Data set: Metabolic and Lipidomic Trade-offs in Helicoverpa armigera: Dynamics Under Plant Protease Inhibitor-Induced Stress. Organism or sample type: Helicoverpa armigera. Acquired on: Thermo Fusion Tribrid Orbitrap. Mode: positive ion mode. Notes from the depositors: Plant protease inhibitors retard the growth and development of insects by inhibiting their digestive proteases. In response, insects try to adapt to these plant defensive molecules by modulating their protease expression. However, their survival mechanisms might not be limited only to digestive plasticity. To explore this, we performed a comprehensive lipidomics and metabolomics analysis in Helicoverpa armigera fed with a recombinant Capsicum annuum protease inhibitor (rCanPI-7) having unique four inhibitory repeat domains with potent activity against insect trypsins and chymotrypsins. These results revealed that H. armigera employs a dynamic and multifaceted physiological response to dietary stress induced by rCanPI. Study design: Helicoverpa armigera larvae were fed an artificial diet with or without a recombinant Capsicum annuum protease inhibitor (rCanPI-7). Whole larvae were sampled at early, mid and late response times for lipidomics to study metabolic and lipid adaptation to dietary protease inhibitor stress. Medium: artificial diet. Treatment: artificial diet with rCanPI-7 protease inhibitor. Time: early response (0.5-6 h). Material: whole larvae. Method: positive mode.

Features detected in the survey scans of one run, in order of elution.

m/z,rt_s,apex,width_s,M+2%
687.554,793,1.8e5,15,-
794.688,793,1.1e5,13,-
851.674,793,8.8e4,13,-
599.380,793,7.6e4,11,-
757.558,793,7.1e4,26,-
279.159,793,6.5e4,37,-
828.649,795,8.1e5,34,-
647.428,795,6.8e5,10,-
647.435,795,5.9e5,10,-
672.593,795,5.8e5,11,-
882.777,795,3.6e5,15,-
779.797,795,3.4e5,13,-
887.731,795,3.1e5,11,-
795.636,795,3.0e5,15,-
738.661,795,2.8e5,11,-
650.645,795,2.6e5,17,-
846.719,795,2.6e5,19,-
647.419,795,2.2e5,10,-
703.563,795,1.9e5,10,-
650.609,795,1.8e5,10,-
677.548,795,1.2e5,8,-
633.583,795,1.1e5,19,-
621.394,795,8.3e4,37,-
277.216,795,8.1e4,67,-
850.631,795,7.0e4,11,-
713.571,795,7.0e4,10,-
857.743,795,6.8e4,13,-
447.347,795,5.3e4,17,-
682.599,797,7.6e5,19,-
927.706,797,1.4e5,30,-
452.395,797,9.0e4,34,-
820.703,797,8.7e4,17,-
880.762,799,5.3e5,34,-
647.491,799,4.1e5,13,-
885.716,799,3.6e5,19,-
807.636,799,2.1e5,15,-
666.640,799,2.0e5,11,-
365.106,799,1.1e5,56,-
676.661,799,1.1e5,11,-
903.706,799,1.0e5,8,-
929.722,799,1.0e5,11,-
955.736,799,9.7e4,17,-
943.799,799,7.0e4,11,-
320.288,799,5.4e4,26,-
879.745,801,8.0e5,11,-
786.637,801,5.5e5,28,-
819.627,801,5.1e5,10,-
853.729,801,5.0e5,11,-
877.691,801,3.7e5,13,-
708.615,801,3.5e5,15,-
808.704,801,2.7e5,11,-
835.601,801,2.5e5,10,-
999.811,801,2.4e5,11,-
724.625,801,2.4e5,10,-
899.753,801,2.3e5,7,-
982.785,801,2.1e5,11,-
680.619,801,1.8e5,11,-
958.810,801,1.6e5,36,-
965.779,801,1.1e5,23,-
884.856,801,6.4e4,7,-
428.385,801,5.7e4,10,-
832.242,803,6.1e5,9,68
715.547,803,5.6e5,9,-
805.680,803,5.3e5,17,17
829.652,803,4.5e5,36,-
839.675,803,3.3e5,15,-
961.820,803,2.6e5,17,-
1025.827,803,2.3e5,13,-
782.667,803,2.2e5,10,-
960.825,803,2.1e5,35,-
772.275,803,1.9e5,9,-
1008.800,803,1.8e5,13,-
1032.673,803,1.8e5,11,-
670.599,803,1.6e5,17,-
636.631,803,1.3e5,9,-
438.379,803,1.2e5,84,-
696.615,803,1.2e5,9,-
921.794,803,9.0e4,37,-
682.488,803,8.0e4,41,-
648.629,803,5.8e4,13,-
813.659,805,2.6e5,15,-
881.665,805,2.6e5,7,-
783.535,805,2.4e5,11,-
808.683,805,2.1e5,11,-
663.533,805,1.9e5,7,-
625.578,805,1.7e5,9,-
1058.689,805,1.7e5,15,-
705.518,805,1.2e5,11,-
843.708,805,1.2e5,15,-
830.686,805,1.1e5,26,-
919.510,805,9.2e4,9,-
1063.644,805,8.6e4,11,-
630.550,805,6.3e4,9,-
773.506,805,6.2e4,11,-
702.865,805,6.1e4,20,-
869.724,806,7.5e5,17,-
673.575,806,3.8e5,13,-
740.524,806,8.7e4,15,-
728.635,806,6.7e4,11,-
584.474,806,5.5e4,20,-
